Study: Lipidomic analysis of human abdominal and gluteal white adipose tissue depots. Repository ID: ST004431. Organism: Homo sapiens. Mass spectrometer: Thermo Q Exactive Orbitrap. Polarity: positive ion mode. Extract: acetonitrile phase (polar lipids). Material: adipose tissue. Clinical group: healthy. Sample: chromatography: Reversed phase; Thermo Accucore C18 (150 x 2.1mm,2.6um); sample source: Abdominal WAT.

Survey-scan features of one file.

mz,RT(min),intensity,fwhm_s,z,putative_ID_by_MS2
794.5100,10.73,8.5e5,16,1,
663.4550,10.77,1.6e8,11,1,Tris(2;4-di-tert-butylphenyl)phosphate; C42H63O4P [M+H]+
680.4813,10.77,1.1e8,11,1,
724.5289,10.77,7.7e7,11,1,C41H75NO7P+
708.5127,10.77,4.6e7,13,1,
685.4365,10.77,3.7e7,13,1,
790.5611,10.77,2.7e7,13,1,
701.4106,10.77,1.1e7,13,1,
746.5103,10.77,8.7e6,11,1,
772.5846,10.77,8.5e6,13,1,C43H83NO8P+
723.5115,10.77,4.6e6,13,-,
694.4969,10.77,4.2e6,13,1,
812.5420,10.77,3.9e6,13,1,
780.5906,10.77,3.3e6,16,1,C45H82NO7P [M+H]+
718.5738,10.77,3.2e6,22,1,PC O-32:1; C40H80NO7P [M+H]+
768.4946,10.77,2.7e6,13,1,
572.4893,10.77,2.3e6,16,1,TG 30:0; C33H62O6 [M+NH4]+
726.4642,10.77,1.8e6,13,1,
794.5679,10.77,9.7e5,13,1,
736.5453,10.77,9.2e5,13,1,
722.5295,10.77,8.2e5,13,-,
721.5081,10.77,6.5e5,13,-,
802.5742,10.77,6.3e5,16,1,
731.4938,10.77,6.1e5,11,-,
836.4799,10.77,5.9e5,13,1,
610.1853,10.82,6.4e6,13,1,
674.5127,10.82,1.2e6,13,1,
834.5235,10.82,1.1e6,16,1,
770.6049,10.86,2.3e7,21,1,
834.6014,10.86,3.4e6,16,1,PC 40:6; C48H84NO8P [M+H]+
587.4654,10.95,5.9e5,13,1,
727.5478,11.00,3.0e6,13,1,
748.5217,11.00,1.1e6,24,1,
744.5906,11.04,3.8e7,16,1,
700.5288,11.04,2.5e7,14,1,C39H75NO7P+
722.5106,11.04,3.9e6,14,-,C39H74NNaO7P+
756.5912,11.08,3.5e6,19,1,C43H83NO7P+
792.5545,11.13,1.5e6,11,1,
730.5748,11.13,9.0e5,16,1,C41H81NO7P+
760.5865,11.17,3.5e8,16,1,C42H82NO8P [M+H]+
782.5676,11.17,5.2e7,16,1,C42H82NNaO8P+
850.5550,11.17,6.9e6,16,1,
783.0692,11.17,4.0e6,13,1,
798.5412,11.17,3.0e6,16,1,
738.5445,11.17,2.3e6,16,1,C42H77NO7P+
795.5739,11.17,2.0e6,13,2,
867.5456,11.17,1.5e6,19,1,
771.5754,11.17,1.4e6,13,2,
918.5422,11.17,1.0e6,16,1,
760.6442,11.22,1.4e6,21,1,
807.5756,11.22,1.3e6,13,2,
770.0615,11.22,1.2e6,13,1,
704.5584,11.22,1.2e6,13,1,
840.5260,11.22,9.1e5,16,1,
760.6790,11.22,7.5e5,21,-,
797.6248,11.22,7.1e5,19,-,
734.5713,11.26,6.1e7,19,1,
810.6013,11.26,5.9e7,16,1,C46H84NO8P [M+H]+
756.5534,11.26,7.9e6,19,1,
832.5832,11.26,7.7e6,16,1,
532.4406,11.26,5.8e6,13,1,
515.4138,11.26,2.3e6,13,-,
836.6163,11.26,1.6e6,32,1,
824.5372,11.26,1.0e6,13,1,
900.5716,11.26,9.0e5,16,1,
537.3959,11.31,8.7e6,16,1,
750.5451,11.31,3.7e6,13,1,
560.4719,11.31,1.5e6,16,1,
553.3702,11.31,1.4e6,13,1,
772.5239,11.31,9.6e5,19,1,
731.6081,11.35,1.1e7,16,1,SM 36:1;O2; C41H83N2O6P [M+H]+
560.5026,11.35,2.4e6,11,1,
538.5205,11.35,2.3e6,11,1,
753.5891,11.35,1.2e6,13,1,C41H83N2NaO6P+
520.5099,11.35,9.3e5,11,1,
748.5271,11.35,7.1e5,16,-,
744.5555,11.40,4.0e6,13,1,
766.5372,11.40,7.2e5,13,1,
747.5726,11.40,5.8e5,21,-,
764.6407,11.40,5.7e5,11,1,
714.5457,11.44,7.7e5,16,1,C40H77NO7P+
718.5400,11.48,8.5e6,13,1,C39H77NO8P+
757.6241,11.48,2.9e6,19,1,C43H85N2O6P [M+H]+
738.5447,11.48,2.6e6,13,1,
740.5218,11.48,1.2e6,13,1,
818.6064,11.48,8.1e5,19,1,
786.6022,11.53,2.2e8,16,1,C44H85NO8P+
808.5832,11.53,3.9e7,16,1,
768.5561,11.53,2.8e7,13,1,
876.5710,11.53,4.1e6,16,1,
790.5356,11.53,4.0e6,13,1,
824.5587,11.53,2.3e6,11,1,C44H84KNO8P+
809.0843,11.53,1.9e6,11,1,
812.5179,11.53,1.5e6,13,1,
893.5632,11.53,1.0e6,16,1,
794.5688,11.53,8.4e5,13,-,
797.5900,11.53,6.5e5,13,2,
944.5603,11.53,6.1e5,16,1,
866.5402,11.53,6.0e5,16,-,
748.5868,11.57,2.8e6,19,1,PC 33:0; C41H82NO8P [M+H]+
752.5605,11.71,2.6e6,16,1,
744.5569,11.80,1.4e7,13,1,C41H78NO8P [M+H]+
776.5599,11.80,3.0e6,13,1,C45H79NO7P+
766.5370,11.80,2.1e6,13,1,C41H78NNaO8P+
788.5181,11.80,8.3e5,13,1,
848.2730,11.80,7.0e5,11,1,
714.5452,11.80,6.9e5,16,1,C40H77NO7P+
812.6170,11.84,7.3e6,16,1,PC 38:3; C46H86NO8P [M+H]+
834.5990,11.84,7.9e5,19,1,
744.5914,11.89,4.3e7,19,1,
794.6067,11.89,9.2e6,19,1,PC O-38:5; C46H84NO7P [M+H]+
766.5738,11.89,6.0e6,29,1,C44H81NO7P+
816.5904,11.89,9.6e5,19,1,
684.2046,11.93,1.1e7,11,1,
537.5367,11.93,9.3e6,16,1,
559.5186,11.93,5.2e6,16,1,
582.5945,11.93,1.7e6,16,1,
429.2409,11.93,6.4e5,932,-,
774.6014,11.97,3.3e6,21,1,
718.5766,12.06,1.6e7,21,1,PC O-32:1; C40H80NO7P [M+H]+
772.6208,12.06,5.1e6,24,1,
770.5721,12.11,1.3e6,16,1,C43H80NO8P [M+H]+
728.5609,12.15,4.3e6,16,1,C41H79NO7P+
740.5588,12.15,1.7e6,24,1,
750.5428,12.15,7.7e5,16,1,C41H78NNaO7P+
679.4327,12.20,2.0e6,13,1,
589.4818,12.20,1.7e6,13,1,
818.5975,12.20,6.0e5,19,1,
724.4910,12.20,5.7e5,13,1,
752.5606,12.24,3.5e7,13,1,
770.6069,12.24,1.4e7,19,1,
702.5450,12.24,1.3e7,13,1,C39H77NO7P+
746.6063,12.24,1.2e7,24,1,
774.5422,12.24,6.1e6,11,1,C43H78NNaO7P+
792.5891,12.24,2.8e6,13,1,
796.6219,12.24,2.7e6,21,1,
724.5269,12.24,2.3e6,13,1,C39H76NO7P [M+Na]+
796.5242,12.24,2.3e6,16,1,
778.5757,12.24,1.7e6,13,1,C45H80NO7P [M+H]+
563.4660,12.24,1.1e6,11,-,
838.6336,12.24,7.4e5,16,1,
864.5115,12.24,6.1e5,16,1,
758.6071,12.29,1.1e6,21,1,C43H84NO7P [M+H]+
800.6171,12.29,9.1e5,19,1,C45H87NO8P+
720.5907,12.33,3.2e6,24,1,
636.5580,12.37,1.1e6,11,1,C39H74NO5+
641.5132,12.37,9.5e5,13,1,
615.4978,12.46,1.7e6,11,1,
610.5424,12.46,1.4e6,11,1,
814.6333,12.46,1.2e6,52,1,PC 38:2; C46H88NO8P [M+H]+
728.5606,12.51,1.1e7,14,1,C41H79NO7P+
624.2378,12.51,7.0e6,14,1,
750.5425,12.51,2.1e6,14,1,C41H78NNaO7P+
772.5227,12.51,9.0e5,14,1,
811.6696,12.60,8.2e6,22,1,SM 42:3;O2; C47H91N2O6P [M+H]+
833.6519,12.60,9.4e5,22,1,C47H91N2O6P [M+Na]+
788.6180,12.69,5.5e7,19,1,C44H87NO8P+
810.5997,12.69,5.6e6,22,1,C44H86NNaO8P+
878.5876,12.69,7.1e5,16,1,
942.6970,12.74,1.3e6,14,1,
762.6021,12.83,5.1e6,22,1,PC 34:0; C42H84NO8P [M+H]+
754.5765,12.83,1.8e6,13,1,C43H81NO7P+
785.5882,12.92,8.4e5,16,-,
746.5716,12.96,9.7e6,11,1,
759.6393,12.96,8.3e6,19,1,SM 38:1;O2; C43H87N2O6P [M+H]+
807.6364,12.96,1.9e6,16,1,C45H89N2NaO6P+
768.5531,12.96,1.7e6,14,1,C41H80NNaO8P+
781.6214,12.96,1.0e6,16,1,C43H87N2O6P [M+Na]+
790.5345,12.96,7.6e5,14,1,
785.6548,13.01,1.5e7,19,1,SM 40:2;O2; C45H89N2O6P [M+H]+
758.2240,13.14,8.6e6,13,1,
548.5054,13.14,4.2e6,16,1,C35H66NO3+
569.4346,13.14,3.0e6,16,1,
553.4608,13.14,8.2e5,16,1,
576.5367,13.14,7.7e5,16,1,
780.5919,13.19,8.4e5,13,1,C45H83NO7P+
565.5685,13.50,1.1e7,14,1,
587.5503,13.50,7.6e6,14,1,
772.6235,13.50,2.7e6,25,1,PC O-36:2; C44H86NO7P [M+H]+
610.6264,13.50,1.9e6,14,1,
638.5738,13.55,6.9e5,11,1,DG 36:2; C39H72O5 [M+NH4]+
643.5292,13.55,6.7e5,14,1,
617.5133,13.64,1.3e6,14,1,
612.5580,13.64,8.6e5,14,1,DG 34:1; C37H70O5 [M+NH4]+
730.5765,13.69,5.3e6,14,1,C41H81NO7P+
773.6557,13.69,2.8e6,22,1,SM 39:1;O2; C44H89N2O6P [M+H]+
752.5586,13.69,1.2e6,14,1,
774.5410,13.69,5.6e5,14,1,
799.6709,13.73,4.5e6,22,1,SM 41:2;O2; C46H91N2O6P [M+H]+
698.2570,13.78,9.5e6,14,1,
813.6865,13.96,1.5e7,19,1,SM 42:2;O2; C47H93N2O6P [M+H]+
835.6684,13.96,1.5e6,19,1,C47H93N2NaO6P+
481.4744,13.96,6.9e5,13,1,
970.7292,14.09,6.1e5,11,1,
832.2421,14.32,3.2e6,14,1,
787.6707,14.41,3.6e7,19,1,
647.4603,14.41,1.8e7,14,1,
809.6521,14.41,4.4e6,19,1,
877.6400,14.41,6.2e5,19,1,
772.2761,14.90,6.1e6,13,1,
593.5996,15.08,3.2e6,13,1,
615.5815,15.08,2.2e6,13,1,
823.6684,15.12,6.9e5,24,1,
801.6864,15.17,6.8e6,24,1,
906.2620,15.30,1.3e6,11,1,
815.7022,15.80,8.5e6,24,1,SM 42:1;O2; C47H95N2O6P [M+H]+
837.6840,15.80,9.1e5,24,1,
846.2946,15.94,3.5e6,13,1,
980.2809,16.20,8.7e5,13,1,
920.3135,16.88,2.7e6,13,1,
1054.2994,17.06,6.9e5,13,1,
721.5792,17.19,1.0e6,16,1,
699.5974,17.19,9.2e5,13,1,
995.3336,17.72,1.6e6,13,1,
994.3328,17.72,1.6e6,13,-,
1128.3188,17.85,5.8e5,13,1,
1069.3521,18.48,9.1e5,13,1,
1068.3513,18.48,8.4e5,13,-,
818.7249,18.61,1.4e6,19,1,
823.6803,18.61,1.2e6,19,1,
766.6934,18.61,7.7e5,21,1,TG 44:1; C47H88O6 [M+NH4]+
771.6487,18.61,6.3e5,19,1,
792.7092,18.75,9.4e5,29,1,TG 46:2; C49H90O6 [M+NH4]+
797.6647,18.75,7.9e5,29,1,C49H90O6 [M+Na]+
844.7408,18.75,7.6e5,32,1,TG 50:4; C53H94O6 [M+NH4]+
849.6960,18.75,6.2e5,35,1,C53H94NaO6+
896.7710,18.92,7.7e5,21,1,TG 54:6; C57H98O6 [M+NH4]+
901.7274,18.92,6.8e5,19,1,C57H98O6 [M+Na]+
870.7569,19.06,7.5e5,16,1,TG 52:5; C55H96O6 [M+NH4]+
875.7120,19.06,5.9e5,19,1,C55H96O6 [M+Na]+
820.7404,19.63,2.6e6,32,1,TG 48:2; C51H94O6 [M+NH4]+
826.6990,19.63,1.1e6,35,-,
846.7559,19.72,4.9e6,16,1,TG 50:3; C53H96O6 [M+NH4]+
898.7872,19.72,3.7e6,16,1,TG 54:5; C57H100O6 [M+NH4]+
851.7112,19.72,3.7e6,16,1,C53H96O6 [M+Na]+
903.7423,19.72,2.7e6,16,1,C57H100O6 [M+Na]+
794.7245,19.72,2.3e6,16,1,
799.6798,19.72,1.7e6,16,1,
705.5837,19.72,1.3e6,16,1,
700.6285,19.72,7.8e5,16,1,
867.6848,19.72,6.3e5,16,1,
919.7163,19.72,5.6e5,16,1,
872.7716,19.85,4.6e6,21,1,
825.6956,19.85,1.9e6,32,-,C51H94O6 [M+Na]+
877.7268,19.90,3.4e6,21,1,
768.7088,19.90,7.7e5,16,1,
893.7005,19.90,6.6e5,21,1,
773.6641,19.90,6.1e5,16,1,
900.8027,20.65,1.0e7,13,1,
905.7579,20.65,6.8e6,13,1,
921.7319,20.65,1.3e6,13,1,
848.7716,20.70,9.9e6,14,1,TG 50:2; C53H98O6 [M+NH4]+
853.7268,20.70,7.1e6,14,1,C53H98O6 [M+Na]+
869.7004,20.70,1.2e6,14,1,
874.7872,20.84,2.0e7,14,1,
879.7423,20.84,1.3e7,16,1,
822.7561,20.84,6.3e6,14,1,TG 48:1; C51H96O6 [M+NH4]+
895.7159,20.84,2.3e6,14,1,
903.8177,20.84,7.5e5,22,1,
843.6849,20.84,6.6e5,17,1,
827.7112,20.88,4.3e6,17,1,C51H96O6 [M+Na]+
735.5404,20.93,8.0e5,16,1,
796.7408,21.06,1.4e6,14,1,TG 46:0; C49H94O6 [M+NH4]+
801.6960,21.06,1.0e6,14,1,
862.7879,21.24,6.7e5,16,1,TG 51:2; C54H100O6 [M+NH4]+
902.8190,21.60,8.1e6,16,1,TG 54:3; C57H104O6 [M+NH4]+
907.7742,21.60,6.3e6,16,1,C57H104NaO6+
923.7476,21.60,1.0e6,16,1,
876.8031,21.73,2.1e7,13,1,TG 52:2; C55H102O6 [M+NH4]+
881.7582,21.73,1.4e7,13,1,C55H102O6 [M+Na]+
897.7317,21.73,2.2e6,13,1,
905.8336,21.73,7.2e5,24,1,
850.7876,21.95,6.8e6,16,1,
855.7429,21.95,5.0e6,16,1,
871.7163,21.95,7.3e5,16,1,
829.7276,22.17,9.0e5,16,1,
824.7720,22.22,1.1e6,16,1,
904.8351,22.80,2.2e6,16,1,TG 54:2; C57H106O6 [M+NH4]+
909.7906,22.80,1.8e6,16,1,
878.8193,22.98,1.6e6,13,1,TG 52:1; C55H104O6 [M+NH4]+
883.7747,22.98,1.4e6,13,1,C55H104O6 [M+Na]+
548.5053,26.97,6.9e5,480,1,
369.1259,27.46,6.8e5,825,-,C21H22O4P+
251.0474,27.99,6.1e5,948,-,
418.2445,28.03,1.1e6,1004,-,C20H36NO8+
279.1598,28.16,1.3e6,846,-,C16H23O4+
313.1441,28.16,1.0e6,862,-,C19H20O4 [M+H]+
446.2760,28.29,1.1e6,1107,-,C22H40NO8+
327.0787,28.74,1.2e6,851,-,
329.0058,28.87,1.2e6,790,-,
251.1859,29.53,7.7e5,1360,-,C12H27O5+
327.0088,31.08,1.3e6,790,1,
441.2987,31.74,6.9e5,835,1,
414.2706,31.78,2.0e6,876,-,
335.1260,31.78,1.5e6,907,-,
420.8859,32.05,1.7e6,302,-,
395.3645,32.05,7.1e5,1274,-,C24H47N2O2+
413.2673,32.31,7.6e6,991,-,
352.8983,32.31,1.1e6,616,-,
393.2992,32.31,8.8e5,1215,-,
301.1417,32.54,2.0e6,956,1,
488.8737,32.54,1.3e6,276,-,
624.8488,32.54,1.0e6,220,1,
312.3631,32.54,6.2e5,1287,-,
304.3006,32.58,1.5e6,523,1,C21H38N [M]+
326.3788,32.58,1.3e6,1226,1,
556.8613,32.58,1.3e6,252,1,
692.8363,32.58,9.6e5,162,1,
447.9051,32.58,8.1e5,199,-,
760.8237,32.58,7.1e5,175,-,
515.8929,32.58,6.6e5,117,-,
828.8114,32.58,6.3e5,103,1,
423.1999,32.58,5.7e5,310,1,
430.9147,32.62,2.3e7,11,1,
362.9269,32.62,1.6e7,11,1,
498.9023,32.62,1.6e7,11,1,
566.8899,32.62,1.2e7,11,1,
634.8773,32.62,1.0e7,11,1,
702.8647,32.62,9.2e6,11,1,
770.8522,32.62,8.0e6,11,1,
838.8397,32.62,6.2e6,11,1,
906.8272,32.62,4.4e6,11,1,
974.8149,32.62,3.2e6,11,1,
294.9395,32.62,2.6e6,13,-,
1042.8026,32.62,2.5e6,11,1,
1110.7902,32.62,1.7e6,11,1,
736.8587,32.62,1.5e6,11,-,
804.8459,32.62,1.5e6,11,-,
872.8336,32.62,1.3e6,11,-,
1178.7782,32.62,1.2e6,11,-,
256.9625,32.62,9.8e5,19,-,
940.8212,32.62,9.7e5,8,-,
668.8716,32.62,8.3e5,11,-,
1008.8090,32.62,7.4e5,8,-,
270.9783,32.62,7.1e5,146,-,
451.2314,32.62,5.7e5,255,1,
460.9254,32.62,5.7e5,13,-,
273.1678,32.62,5.7e5,35,1,
446.8886,32.67,1.4e6,11,-,
378.9010,32.67,1.0e6,11,-,
514.8765,32.67,9.6e5,11,-,
582.8637,32.67,7.3e5,11,-,
650.8511,32.67,6.7e5,11,-,
300.8959,32.71,1.3e6,13,-,
368.8835,32.71,1.2e6,16,-,
436.8714,32.71,1.1e6,16,-,
504.8592,32.71,8.4e5,16,-,
572.8468,32.71,7.3e5,16,-,
640.8342,32.71,6.3e5,13,-,
